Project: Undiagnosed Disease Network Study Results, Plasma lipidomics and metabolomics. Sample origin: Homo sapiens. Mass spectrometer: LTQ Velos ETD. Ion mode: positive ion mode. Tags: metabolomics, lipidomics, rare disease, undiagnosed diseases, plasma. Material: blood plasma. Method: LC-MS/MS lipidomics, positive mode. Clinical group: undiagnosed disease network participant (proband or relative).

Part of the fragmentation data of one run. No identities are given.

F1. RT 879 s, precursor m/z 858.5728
502.4876|89
673.5267|207
704.6751|83
754.7496|97
771.5840|129
773.3911|1000
775.9399|119
776.6031|208
778.7288|100
784.7732|109
795.4286|91
798.5651|379
799.5329|264
800.6108|965
802.4298|90
808.6809|182
814.4181|129
822.6041|146
828.7369|82
840.5913|130
841.4630|143
858.5773|808

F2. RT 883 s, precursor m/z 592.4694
184.1333|389
341.3057|57
391.3995|98
452.3366|74
462.1006|43
504.6581|99
507.2865|211
508.0870|142
509.8431|111
510.9149|154
515.4520|194
518.4550|67
531.2093|130
532.2169|101
533.4203|328
534.5706|329
550.4845|53
573.8286|207
574.4933|1000
575.3489|238
583.6273|68
592.4782|729

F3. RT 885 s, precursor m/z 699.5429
183.9872|1000
614.3907|161
640.3965|117
681.5294|133

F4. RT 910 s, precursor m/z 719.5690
184.0256|103
465.3180|1000
701.5413|142

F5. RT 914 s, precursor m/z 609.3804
333.2300|85
363.3392|94
419.2419|752
420.4382|85
449.0565|85
466.4385|114
475.2119|682
479.4012|107
491.2771|92
509.0656|93
522.7957|110
523.9836|253
527.0591|308
548.9660|112
550.0138|144
551.3727|537
552.3411|96
553.3743|230
564.9600|147
590.5719|443
591.5015|1000
592.4523|301

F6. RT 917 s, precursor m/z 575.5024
121.1139|63
123.0555|97
133.0155|76
135.1476|104
137.1023|70
147.1559|61
149.0751|133
161.1352|94
163.1048|138
175.1191|118
177.1854|104
189.1108|86
221.2527|81
239.2258|490
245.1858|180
263.2031|784
301.3367|70
313.3063|100
319.2469|866
501.4628|245
519.5135|93
575.4971|1000

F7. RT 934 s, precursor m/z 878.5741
286.9213|1000
601.5023|95
606.2734|70
618.4999|667
623.2744|91
735.6096|149
739.6866|79
775.7073|88
782.5826|70
791.5245|138
792.7375|71
793.7589|174
796.7389|130
818.6232|215
819.5240|207
820.5635|169
827.0739|65
840.5495|60
841.4360|61
842.2706|75
860.6285|167
861.6315|149

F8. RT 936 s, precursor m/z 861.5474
579.3936|62
581.4330|54
601.5571|539
697.6129|61
739.7249|67
741.6260|80
776.6846|1000
779.5373|44
801.5380|95
802.5439|68
825.6422|42
843.5842|108

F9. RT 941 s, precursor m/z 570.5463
123.0625|43
135.0714|77
137.0697|45
149.0768|57
225.1654|476
254.2396|216
271.2988|52
272.2531|1000
328.3110|154
496.5435|123

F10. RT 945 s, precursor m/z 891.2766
283.0625|460
303.0018|756
545.2197|260
570.7274|129
571.6546|204
574.3083|121
592.3590|862
601.3470|126
609.5617|861
619.2575|510
620.3117|167
631.6129|1000
649.5342|188
666.3926|619
667.4598|160
728.6602|139
806.6478|129
816.0846|148
816.8010|571
817.5665|274
831.5422|125
873.1182|241

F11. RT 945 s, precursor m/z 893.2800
266.1573|243
283.1714|349
303.0831|261
359.4289|150
401.2688|135
449.9467|130
518.4551|173
609.9816|258
610.7507|875
626.8679|137
632.6121|1000
633.4099|217
651.6136|131
667.4059|249
668.4902|155
703.7587|216
749.6199|299
750.9634|129
811.7220|259
818.7357|371
834.6547|187
875.7440|347

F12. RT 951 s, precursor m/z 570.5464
123.0732|45
135.0555|73
137.1087|61
149.0840|48
158.1468|49
207.1800|41
225.1440|326
254.2310|177
271.3139|59
272.2281|1000
273.3008|52
328.3288|156
496.5184|108
513.2124|49
514.2873|203

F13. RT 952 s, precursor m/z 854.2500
184.0734|141
283.0186|1000
284.0220|208
285.0232|69
570.5488|57
571.5505|189
572.5535|72

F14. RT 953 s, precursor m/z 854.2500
265.0969|42
282.9478|1000
283.9843|296
284.9402|88
570.6104|44
571.6346|244
572.5376|127
592.5247|76
593.4797|335
594.5053|95
611.4628|86
793.4854|72
794.5199|138
796.6905|40
819.1337|88
836.3738|48

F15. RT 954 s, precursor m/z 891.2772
282.9866|477
302.9398|103
545.2936|85
592.2970|101
593.3340|58
609.4836|806
631.5059|1000
649.5126|135
708.2993|56
748.5687|64
771.3455|65
788.4496|61
806.4484|111
809.4811|79
816.4948|114
817.4867|122
831.3910|118
832.5826|77
833.6350|85
860.0518|57
872.6314|78
873.5018|86

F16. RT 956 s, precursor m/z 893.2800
283.0091|292
287.0245|158
575.5812|170
576.5635|110
607.3657|1000
609.5159|402
610.6216|944
611.3755|240
631.5421|214
632.5564|711
650.7071|162
655.3091|230
697.5805|292
777.7031|109
790.3777|232
808.2998|715
811.3776|146
833.4601|397
835.5767|200
837.5284|231
875.5429|247
884.2753|185

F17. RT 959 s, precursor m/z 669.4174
308.2356|178
309.3710|84
311.3187|221
312.8389|142
362.3001|193
411.3266|112
477.3633|145
524.4746|106
545.6627|103
557.5018|100
577.5380|119
580.5430|129
608.9252|114
609.5503|147
610.4678|239
611.4793|1000
613.4247|94
614.6825|94
641.5657|92
651.5859|624
652.5614|105
660.5961|162

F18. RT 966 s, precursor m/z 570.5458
121.0145|43
123.1380|45
135.0745|93
137.1150|41
149.0436|60
158.1145|45
207.1912|47
225.1757|437
254.2838|200
271.2935|40
272.2892|1000
496.5436|133

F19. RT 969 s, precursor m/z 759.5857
184.0578|1000
185.1049|214
282.1665|127
455.0668|106
504.1147|118
570.6318|728
572.6970|142
574.7089|343
594.4557|138
610.3624|104
611.4319|114
635.5266|329
636.4938|112
641.6099|147
681.9386|165
682.6078|255
700.6653|588
701.4705|418
730.8622|335
742.1262|531
743.7405|137
750.5151|114

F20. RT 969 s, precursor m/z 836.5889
493.4839|56
777.6248|62
778.6005|1000
804.5273|190
818.7068|367

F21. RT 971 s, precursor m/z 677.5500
184.0733|1000
185.0769|292
186.0777|138

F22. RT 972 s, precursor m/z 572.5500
121.0657|48
123.0952|61
135.0738|109
136.0584|62
137.0677|58
149.0938|62
150.0883|43
151.0963|43
158.1169|42
207.1872|47
225.1407|452
226.1512|389
254.2472|171
255.2433|173
272.2672|868
273.2650|1000
274.2570|110
328.3048|93
329.2755|147
497.5239|171
498.5851|44
515.5713|44

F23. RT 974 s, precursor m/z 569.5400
121.0647|43
123.0708|48
135.0773|95
137.0856|47
149.0905|60
207.1632|53
225.1782|474
254.2820|216
272.2920|1000
328.3139|144
496.5269|136

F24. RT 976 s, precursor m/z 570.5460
123.1057|40
135.0837|67
137.0556|58
149.1075|48
225.2097|446
226.2583|69
254.2824|165
255.2874|47
272.3009|1000
273.3119|197
328.3753|148
496.5239|108

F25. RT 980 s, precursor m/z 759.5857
184.0773|657
185.0380|150
461.6749|231
500.3259|752
502.3058|667
503.3310|187
518.5394|263
576.5197|202
597.4965|545
618.4561|309
620.0314|758
621.0816|1000
635.4130|638
636.5071|280
699.7673|151
700.5354|543
701.5848|367
715.7589|348
730.3609|586
731.0518|329
741.5748|329
742.5135|175

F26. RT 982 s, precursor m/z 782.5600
184.0628|1000
185.0786|219
186.0909|56
724.5931|203

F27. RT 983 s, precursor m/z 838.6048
184.0637|98
720.6860|42
778.7015|120
779.6122|278
780.6259|1000
806.6887|69

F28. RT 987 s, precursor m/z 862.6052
519.6641|151
520.6121|222
537.5304|62
538.5153|59
680.6235|41
802.3210|48
804.6300|1000
844.7016|676

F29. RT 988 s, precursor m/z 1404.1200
701.5308|777
702.5361|1000
703.5452|220
884.6111|501
885.6162|791
886.6295|204

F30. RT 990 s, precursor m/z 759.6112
184.0731|1000
185.0774|83
210.0755|46
265.8204|40
482.0855|47
502.3280|50
576.4963|945
700.4865|111
741.2703|48

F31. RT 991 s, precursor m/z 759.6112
183.9951|133
500.4153|44
576.5192|303
597.4839|46
620.0732|55
621.0864|151
700.5291|1000
701.5342|109
715.7768|44
759.6172|55

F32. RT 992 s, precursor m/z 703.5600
184.0406|1000
185.0249|330
186.0261|146
685.5667|164

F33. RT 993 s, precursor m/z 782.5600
184.0186|1000
185.0365|208
186.0462|55
723.6328|73
724.5651|352

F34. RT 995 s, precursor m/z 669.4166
425.3292|53
544.5170|67
545.7061|49
555.3479|42
609.3758|45
611.4096|1000
616.4043|70
640.0232|47
651.6819|58

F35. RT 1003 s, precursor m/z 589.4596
151.1878|51
263.2138|42
319.2761|94
507.2421|42
529.4040|149
531.4531|1000
571.3079|247
572.6704|70

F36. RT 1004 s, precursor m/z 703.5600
184.0407|1000
185.0252|321
186.0681|114
685.6657|132

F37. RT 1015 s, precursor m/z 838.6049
119.0209|53
146.9817|827
184.0729|454
185.8183|62
203.2528|56
204.8877|53
223.9284|53
279.0102|51
313.8945|64
319.1900|66
326.3485|61
335.7038|59
466.2310|64
494.0949|59
548.4747|359
569.4478|132
570.4578|1000
575.7510|59
655.5815|68
694.4503|645
743.2349|55
753.5196|422

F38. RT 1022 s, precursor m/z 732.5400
184.0879|1000
185.1010|258
186.1002|109

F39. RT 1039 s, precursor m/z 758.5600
184.0262|1000
185.0266|271
186.0207|127

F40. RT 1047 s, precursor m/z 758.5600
184.0184|1000
185.0203|307
186.0236|102

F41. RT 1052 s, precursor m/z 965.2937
433.9984|269
604.6974|497
606.6029|195
685.2724|191
702.2911|192
778.5980|438
802.8378|196
803.6330|336
828.6638|1000
829.7341|607
833.6440|408
843.3925|349
844.5601|240
862.9078|167
877.4779|237
880.6733|214
883.2932|340
888.6938|390
904.5189|277
905.6321|273
907.6169|693
948.1927|332

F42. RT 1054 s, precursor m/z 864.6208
604.5342|110
681.5477|53
779.5285|965
782.7427|41
804.7314|69
805.4838|42
806.6367|1000
807.4001|49

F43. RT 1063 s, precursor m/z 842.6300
783.7771|140
784.6132|1000
804.6569|248

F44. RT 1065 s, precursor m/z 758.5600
184.0691|1000
185.0645|291
186.0407|108

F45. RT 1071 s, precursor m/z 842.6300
572.3471|56
680.6419|90
757.6287|51
771.5293|122
782.9749|124
783.6555|397
784.6921|998
804.5569|1000
805.5936|243
820.6207|61
824.7360|53

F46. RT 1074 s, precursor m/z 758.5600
184.0343|1000
185.0401|297
186.0681|111

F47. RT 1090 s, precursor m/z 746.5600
184.0096|1000
185.0042|287
186.0149|98
362.1973|42
622.4811|186

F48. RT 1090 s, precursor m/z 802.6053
146.9818|83
184.0732|1000
185.0767|96
619.4658|169
619.5322|81
720.4554|388

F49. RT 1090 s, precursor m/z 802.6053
184.0725|90
619.5645|78
720.5081|385
721.5600|41
742.9183|96
743.5732|559
744.5780|1000

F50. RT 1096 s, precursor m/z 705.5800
184.0733|1000
185.0770|266
186.0777|104

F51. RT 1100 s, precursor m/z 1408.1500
703.6072|915
704.5834|1000
705.5641|192
718.5996|49
886.6752|607
887.6620|789
888.6444|178

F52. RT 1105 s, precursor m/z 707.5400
184.1008|1000
185.0897|264
186.1012|176
187.1538|40

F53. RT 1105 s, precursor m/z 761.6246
184.0627|1000
365.4178|65
373.1467|41
462.9838|41
502.4655|106
578.5592|55
610.4261|113
620.7999|119
622.5337|42
623.1920|44
634.0667|82
637.6805|66
703.6194|237
719.7306|46
743.7046|713
744.6779|87

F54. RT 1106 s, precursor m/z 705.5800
184.0732|1000
185.0769|261
186.0777|112

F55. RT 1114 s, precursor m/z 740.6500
184.0707|1000
185.0702|225
186.0715|92
599.5599|57
722.6570|132

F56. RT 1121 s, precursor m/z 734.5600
184.0704|1000
185.0565|325
186.1254|113

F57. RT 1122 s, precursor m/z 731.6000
184.0624|1000
185.0708|308
186.1177|99
682.1935|64
713.6317|184

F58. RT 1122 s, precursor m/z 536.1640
147.0656|103
149.0448|603
167.0554|112
221.0844|156
223.0637|111
225.0431|52
239.0950|60
281.0509|1000
299.0615|950
326.9656|119
341.0178|146
344.9762|255
359.0282|146
415.0364|500

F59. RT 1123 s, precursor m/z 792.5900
184.0822|1000
733.5539|210
734.6316|103

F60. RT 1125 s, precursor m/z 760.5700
184.0659|1000
185.0639|259
186.0779|90
701.6394|220

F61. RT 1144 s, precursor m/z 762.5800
184.0732|1000
185.0768|454
186.0776|463
187.0812|105

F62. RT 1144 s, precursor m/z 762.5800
184.0305|1000
185.0345|470
186.0559|464
187.0047|119

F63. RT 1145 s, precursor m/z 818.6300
184.0689|432
656.6042|45
759.5590|129
760.5423|1000
780.5643|48
